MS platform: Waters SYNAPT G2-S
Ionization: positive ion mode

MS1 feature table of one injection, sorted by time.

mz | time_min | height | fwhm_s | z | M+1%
180.980 | 13.38 | 6.6e2 | 4 | - | -
223.216 | 13.38 | 6.3e2 | 4 | - | -
584.854 | 13.39 | 6.1e2 | 4 | - | -
236.167 | 13.40 | 7.5e2 | 5 | - | -
123.081 | 13.40 | 6.7e2 | 2 | - | -
620.364 | 13.40 | 7.7e2 | 15 | - | -
584.346 | 13.42 | 7.4e2 | 5 | - | -
235.169 | 13.43 | 7.4e2 | 12 | - | -
152.107 | 13.44 | 8.4e2 | 4 | - | -
245.078 | 13.44 | 7.4e2 | 4 | - | -
575.831 | 13.44 | 7.0e2 | 4 | 2 | 42
133.030 | 13.44 | 6.3e2 | 4 | - | -
135.045 | 13.44 | 6.1e2 | 3 | - | -
575.841 | 13.45 | 1.1e3 | 9 | - | -
554.324 | 13.45 | 9.6e2 | 6 | - | -
121.029 | 13.45 | 8.1e2 | 4 | - | -
254.139 | 13.48 | 5.9e2 | 5 | - | -
282.243 | 13.50 | 8.1e2 | 10 | 1 | 28
619.868 | 13.51 | 8.5e2 | 2 | - | -
606.364 | 13.52 | 1.1e3 | 3 | 1 | 29
545.812 | 13.52 | 7.8e2 | 3 | - | -
597.853 | 13.52 | 6.4e2 | 13 | - | -
254.212 | 13.52 | 1.0e3 | 8 | - | -
357.277 | 13.53 | 6.3e2 | 4 | - | -
385.306 | 13.55 | 6.3e2 | 5 | - | -
181.178 | 13.55 | 9.1e2 | 4 | - | -
107.086 | 13.55 | 7.5e2 | 6 | - | -
606.368 | 13.56 | 1.2e3 | 11 | - | -
258.205 | 13.56 | 9.5e2 | 3 | - | -
191.143 | 13.56 | 6.2e2 | 5 | - | -
620.371 | 13.56 | 6.3e2 | 4 | - | -
173.132 | 13.57 | 1.2e3 | 5 | - | -
241.180 | 13.57 | 1.1e3 | 4 | - | -
209.154 | 13.57 | 1.1e3 | 4 | 1 | 17
568.326 | 13.57 | 7.3e2 | 4 | - | -
584.359 | 13.57 | 7.2e2 | 4 | - | -
562.340 | 13.57 | 1.0e3 | 2 | - | -
280.190 | 13.57 | 9.6e2 | 5 | - | -
308.185 | 13.57 | 7.1e2 | 5 | - | -
650.398 | 13.57 | 6.1e2 | 6 | - | -
121.102 | 13.58 | 7.8e2 | 4 | - | -
81.070 | 13.58 | 6.3e2 | 5 | - | -
95.086 | 13.58 | 7.2e2 | 7 | - | -
237.186 | 13.58 | 7.2e2 | 4 | - | -
523.802 | 13.59 | 6.0e2 | 8 | - | -
267.177 | 13.60 | 6.4e2 | 1 | - | -
567.828 | 13.60 | 6.5e2 | 2 | - | -
584.853 | 13.61 | 7.5e2 | 5 | - | -
415.231 | 13.61 | 7.7e2 | 4 | - | -
650.390 | 13.63 | 8.1e2 | 4 | 2 | 49
195.136 | 13.63 | 7.3e2 | 2 | - | -
255.158 | 13.63 | 6.7e2 | 4 | - | -
195.139 | 13.64 | 8.1e2 | 4 | - | -
562.346 | 13.65 | 6.3e2 | 2 | - | -
575.837 | 13.65 | 7.7e2 | 2 | - | -
315.158 | 13.66 | 1.1e3 | 4 | 1 | 24
399.237 | 13.67 | 6.4e2 | 3 | 1 | 34
346.310 | 13.67 | 1.2e3 | 6 | - | -
175.148 | 13.67 | 6.7e2 | 6 | - | -
310.201 | 13.67 | 6.0e2 | 4 | - | -
554.322 | 13.69 | 7.3e2 | 3 | - | -
219.138 | 13.72 | 6.2e2 | 4 | - | -
413.193 | 13.74 | 8.4e2 | 4 | - | -
606.357 | 13.75 | 7.3e2 | 2 | - | -
575.840 | 13.77 | 7.0e2 | 3 | - | -
576.340 | 13.77 | 9.3e2 | 2 | - | -
597.858 | 13.77 | 6.5e2 | 3 | - | -
650.391 | 13.78 | 6.7e2 | 4 | - | -
398.240 | 13.79 | 1.2e3 | 3 | - | -
231.175 | 13.79 | 9.9e2 | 4 | 1 | 24
378.264 | 13.79 | 9.3e2 | 2 | - | -
650.396 | 13.79 | 6.5e2 | 6 | - | -
284.331 | 13.79 | 6.1e2 | 7 | - | -
393.288 | 13.80 | 1.1e3 | 2 | - | -
247.079 | 13.80 | 1.2e3 | 4 | - | -
628.883 | 13.83 | 6.7e2 | 7 | - | -
281.101 | 13.83 | 6.2e2 | 3 | - | -
121.066 | 13.84 | 7.1e2 | 3 | - | -
331.191 | 13.84 | 7.0e2 | 3 | 1 | 32
250.181 | 13.85 | 1.2e3 | 4 | - | -
316.187 | 13.85 | 6.3e2 | 4 | - | -
237.234 | 13.85 | 6.1e2 | 3 | - | -
119.050 | 13.85 | 6.6e2 | 4 | - | -
553.828 | 13.85 | 7.1e2 | 5 | - | -
620.368 | 13.85 | 6.4e2 | 7 | - | -
215.127 | 13.85 | 6.1e2 | 3 | - | -
276.196 | 13.86 | 6.8e2 | 4 | - | -
410.166 | 13.86 | 6.8e2 | 1 | 1 | 32
348.326 | 13.87 | 7.9e2 | 4 | 1 | 20
650.392 | 13.88 | 6.2e2 | 8 | 1 | 51
237.230 | 13.88 | 7.7e2 | 2 | - | -
575.843 | 13.88 | 6.3e2 | 2 | - | -
554.324 | 13.89 | 7.7e2 | 14 | - | -
125.097 | 13.89 | 7.0e2 | 7 | - | -
215.129 | 13.90 | 6.7e2 | 6 | - | -
343.186 | 13.92 | 6.4e2 | 2 | - | -
202.216 | 13.92 | 9.4e2 | 3 | - | -
331.217 | 13.92 | 7.5e2 | 6 | - | -
554.330 | 13.97 | 6.0e2 | 5 | 2 | 48
425.154 | 13.97 | 6.0e2 | 3 | - | -
150.113 | 13.98 | 6.0e2 | 6 | - | -
167.143 | 13.98 | 5.9e2 | 6 | - | -
235.131 | 13.99 | 7.6e2 | 3 | - | -
176.989 | 13.99 | 6.8e2 | 4 | - | -
95.086 | 13.99 | 6.1e2 | 4 | - | -
252.997 | 14.00 | 1.1e3 | 5 | - | -
584.359 | 14.00 | 9.5e2 | 3 | - | -
151.149 | 14.00 | 8.9e2 | 5 | - | -
279.094 | 14.00 | 7.4e2 | 15 | - | -
249.146 | 14.01 | 1.3e3 | 3 | - | -
575.838 | 14.01 | 7.9e2 | 1 | - | -
284.331 | 14.01 | 7.0e2 | 3 | - | -
213.148 | 14.01 | 6.2e2 | 3 | - | -
567.828 | 14.01 | 6.2e2 | 2 | - | -
606.369 | 14.02 | 1.1e3 | 2 | - | -
135.081 | 14.02 | 6.0e2 | 3 | - | -
576.336 | 14.02 | 7.5e2 | 1 | 1 | 26
109.102 | 14.02 | 6.8e2 | 6 | - | -
213.149 | 14.03 | 6.6e2 | 1 | - | -
304.299 | 14.04 | 7.6e2 | 5 | - | -
149.133 | 14.04 | 7.0e2 | 7 | - | -
237.148 | 14.05 | 8.2e2 | 3 | - | -
554.327 | 14.06 | 8.2e2 | 7 | - | -
315.264 | 14.06 | 8.1e2 | 4 | - | -
606.361 | 14.06 | 7.5e2 | 10 | - | -
254.214 | 14.07 | 7.1e2 | 3 | - | -
628.382 | 14.08 | 6.8e2 | 6 | - | -
293.139 | 14.09 | 7.2e2 | 3 | - | -
650.389 | 14.11 | 6.1e2 | 4 | 2 | 42
235.169 | 14.11 | 8.5e2 | 4 | - | -
606.868 | 14.11 | 6.2e2 | 4 | - | -
252.195 | 14.12 | 9.0e2 | 4 | 1 | 27
153.092 | 14.13 | 6.5e2 | 5 | - | -
304.302 | 14.14 | 6.3e2 | 3 | - | -
628.383 | 14.14 | 7.7e2 | 2 | - | -
121.102 | 14.14 | 6.7e2 | 8 | - | -
249.185 | 14.15 | 7.3e2 | 4 | - | -
191.180 | 14.17 | 1.1e3 | 5 | - | -
165.055 | 14.18 | 1.1e3 | 4 | - | -
371.238 | 14.21 | 8.4e2 | 6 | - | -
343.209 | 14.21 | 7.9e2 | 5 | - | -
337.022 | 14.21 | 6.6e2 | 5 | - | -
219.138 | 14.23 | 7.5e2 | 5 | - | -
235.171 | 14.24 | 7.0e2 | 2 | - | -
576.337 | 14.25 | 6.3e2 | 5 | - | -
339.213 | 14.25 | 6.5e2 | 6 | - | -
150.113 | 14.25 | 6.6e2 | 18 | - | -
357.274 | 14.26 | 6.2e2 | 2 | - | -
379.171 | 14.26 | 1.1e3 | 4 | - | -
254.211 | 14.26 | 9.2e2 | 10 | - | -
135.117 | 14.26 | 7.3e2 | 9 | - | -
425.156 | 14.27 | 6.8e2 | 3 | - | -
211.169 | 14.28 | 9.4e2 | 4 | - | -
270.279 | 14.28 | 6.6e2 | 2 | - | -
628.384 | 14.28 | 8.0e2 | 4 | - | -
282.241 | 14.28 | 6.6e2 | 3 | - | -
437.218 | 14.28 | 6.6e2 | 4 | 1 | 28
284.332 | 14.29 | 1.2e3 | 2 | - | -
459.201 | 14.30 | 7.1e2 | 5 | - | -
584.356 | 14.30 | 7.0e2 | 9 | - | -
109.102 | 14.30 | 6.2e2 | 6 | - | -
309.203 | 14.32 | 6.6e2 | 2 | - | -
197.155 | 14.34 | 6.2e2 | 6 | - | -
628.883 | 14.34 | 6.2e2 | 2 | - | -
435.199 | 14.35 | 8.8e2 | 2 | - | -
606.359 | 14.35 | 7.3e2 | 5 | 2 | 54
220.191 | 14.36 | 7.2e2 | 3 | - | -
251.164 | 14.36 | 1.2e3 | 4 | - | -
279.092 | 14.36 | 6.9e2 | 6 | - | -
212.201 | 14.36 | 6.4e2 | 7 | - | -
576.342 | 14.37 | 6.8e2 | 1 | - | -
241.235 | 14.38 | 7.3e2 | 8 | - | -
254.212 | 14.39 | 1.2e3 | 8 | - | -
310.273 | 14.39 | 8.1e2 | 5 | - | -
253.142 | 14.39 | 6.2e2 | 9 | - | -
606.373 | 14.41 | 7.3e2 | 5 | - | -
171.139 | 14.41 | 8.5e2 | 4 | - | -
214.126 | 14.42 | 1.2e3 | 4 | - | -
161.097 | 14.42 | 6.0e2 | 4 | - | -
165.055 | 14.46 | 7.7e2 | 5 | - | -
558.419 | 14.46 | 6.2e2 | 6 | 1 | 47
454.245 | 14.47 | 1.2e3 | 5 | - | -
273.109 | 14.47 | 7.8e2 | 4 | - | -
325.095 | 14.47 | 7.7e2 | 5 | - | -
435.201 | 14.49 | 7.6e2 | 4 | - | -
227.200 | 14.50 | 6.8e2 | 8 | - | -
584.355 | 14.50 | 6.4e2 | 2 | - | -
133.086 | 14.50 | 6.3e2 | 13 | - | -
254.208 | 14.51 | 6.6e2 | 2 | - | -
279.094 | 14.52 | 6.0e2 | 6 | - | -
576.341 | 14.54 | 6.9e2 | 8 | 2 | 67
350.251 | 14.58 | 1.2e3 | 2 | - | -
151.039 | 14.58 | 6.7e2 | 3 | - | -
282.242 | 14.58 | 9.6e2 | 3 | - | -
272.258 | 14.58 | 7.3e2 | 8 | - | -
211.169 | 14.59 | 9.0e2 | 3 | - | -
125.096 | 14.59 | 6.7e2 | 20 | - | -
219.188 | 14.59 | 6.3e2 | 12 | - | -
118.087 | 14.59 | 6.0e2 | 13 | - | -
481.814 | 14.60 | 7.4e2 | 5 | - | -
